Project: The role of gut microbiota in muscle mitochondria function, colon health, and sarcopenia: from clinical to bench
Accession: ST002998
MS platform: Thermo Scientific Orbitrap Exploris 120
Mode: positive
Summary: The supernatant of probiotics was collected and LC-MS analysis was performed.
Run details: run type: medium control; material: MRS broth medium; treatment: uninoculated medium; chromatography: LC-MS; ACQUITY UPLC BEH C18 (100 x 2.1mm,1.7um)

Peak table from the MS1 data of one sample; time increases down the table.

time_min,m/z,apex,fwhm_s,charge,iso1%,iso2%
4.22,455.7,1.9e6,4,-,-,-
4.22,285.2,1.8e6,5,1,29,-
4.22,544.3,1.7e6,4,-,-,-
4.22,392.2,1.3e6,5,-,-,-
4.22,361.2,1.0e6,4,-,-,-
4.22,322.2,9.9e5,4,-,-,-
4.22,260.2,9.6e5,3,-,-,-
4.22,465.3,9.5e5,7,-,-,-
4.22,152.1,9.5e5,4,-,-,-
4.22,616.3,9.3e5,3,1,37,-
4.22,456.2,9.0e5,4,1,28,-
4.22,334.7,8.2e5,3,-,-,-
4.22,809.4,7.5e5,4,-,-,-
4.22,809.9,6.7e5,4,-,-,-
4.22,656.8,6.3e5,4,-,-,-
4.22,392.7,5.3e5,4,-,-,-
4.23,610.3,7.0e6,7,1,34,6
4.23,364.1,4.4e6,4,1,11,-
4.23,367.1,3.4e6,5,1,16,-
4.23,471.3,2.0e6,7,1,51,-
4.23,387.2,1.9e6,3,-,-,-
4.23,500.3,1.6e6,5,1,26,-
4.23,290.1,1.4e6,3,-,-,-
4.23,632.3,1.1e6,5,-,-,-
4.23,451.7,9.1e5,4,-,-,-
4.23,608.3,9.1e5,5,-,-,-
4.23,656.3,8.5e5,5,-,-,-
4.23,474.2,7.7e5,7,-,-,-
4.23,420.7,7.2e5,3,-,-,-
4.23,551.3,6.6e5,6,-,-,-
4.24,788.4,3.5e6,3,1,38,-
4.24,687.3,2.3e6,3,1,38,-
4.24,774.4,1.6e6,5,1,43,-
4.24,469.2,1.1e6,4,-,-,-
4.24,908.4,9.3e5,5,1,47,-
4.24,397.1,8.4e5,5,-,-,-
4.24,731.3,7.1e5,3,1,39,-
4.24,573.3,6.9e5,4,-,-,-
4.24,701.4,6.4e5,3,-,-,-
4.24,487.3,6.1e5,3,-,-,-
4.24,504.3,6.0e5,4,-,-,-
4.24,902.5,5.8e5,5,1,61,-
4.24,485.2,5.4e5,4,-,-,-
4.25,476.2,8.4e6,3,1,20,-
4.25,313.2,7.0e6,4,1,5,-
4.25,321.2,6.1e6,3,-,-,-
4.25,780.4,4.0e6,4,1,43,-
4.25,321.7,2.1e6,3,-,-,-
4.25,313.7,2.1e6,3,-,-,-
4.25,999.5,8.8e5,5,1,72,-
4.25,71.3,7.6e5,3,-,-,-
4.25,444.2,6.3e5,3,-,-,-
4.25,614.3,5.4e5,6,-,-,-
4.25,724.8,5.4e5,3,-,-,-
4.26,408.2,7.0e6,3,1,16,-
4.26,216.1,4.7e6,5,1,10,-
4.26,303.2,3.6e6,3,-,-,-
4.26,261.2,2.1e6,3,-,-,-
4.26,628.8,1.8e6,3,1,25,-
4.26,414.2,1.5e6,4,-,-,-
4.26,720.3,1.5e6,4,-,-,-
4.26,238.0,1.3e6,4,-,-,-
4.26,629.3,1.1e6,3,-,-,-
4.26,1010.5,1.1e6,3,1,54,-
4.26,895.4,1.0e6,4,1,56,20
4.26,840.4,8.9e5,4,1,47,-
4.26,805.4,7.2e5,5,-,-,-
4.26,926.4,7.0e5,5,1,57,-
4.26,842.4,5.9e5,3,-,-,-
4.26,805.9,5.9e5,4,-,-,-
4.26,239.1,5.5e5,5,-,-,-
4.27,304.2,4.1e6,3,-,-,-
4.27,349.1,3.7e6,3,-,-,-
4.27,271.2,2.4e6,5,-,-,-
4.27,353.1,1.3e6,3,-,-,-
4.27,517.2,9.4e5,5,-,-,-
4.27,403.7,9.2e5,3,-,-,-
4.27,388.2,8.9e5,6,-,-,-
4.27,570.3,8.4e5,7,1,50,-
4.27,386.2,7.9e5,5,-,-,-
4.27,613.8,7.8e5,7,1,41,-
4.27,709.9,7.5e5,5,-,-,-
4.27,654.1,7.4e5,3,1,23,-
4.27,424.2,6.8e5,5,-,-,-
4.27,460.2,5.7e5,5,-,-,-
4.28,347.2,2.7e6,3,-,-,-
4.28,867.4,2.3e6,4,1,42,-
4.28,610.8,2.2e6,4,1,20,-
4.28,718.4,1.7e6,3,1,36,-
4.28,580.3,1.6e6,4,1,21,-
4.28,346.2,1.3e6,3,-,-,-
4.28,402.2,1.2e6,3,-,-,-
4.28,577.2,1.2e6,3,-,-,-
4.28,580.8,1.2e6,4,-,-,-
4.28,584.2,7.8e5,3,-,-,-
4.30,277.1,7.7e6,3,1,12,-
4.30,446.7,7.2e6,4,1,12,-
4.30,601.3,4.4e6,4,1,20,-
4.30,447.2,3.4e6,4,-,-,-
4.30,601.8,3.3e6,3,-,-,-
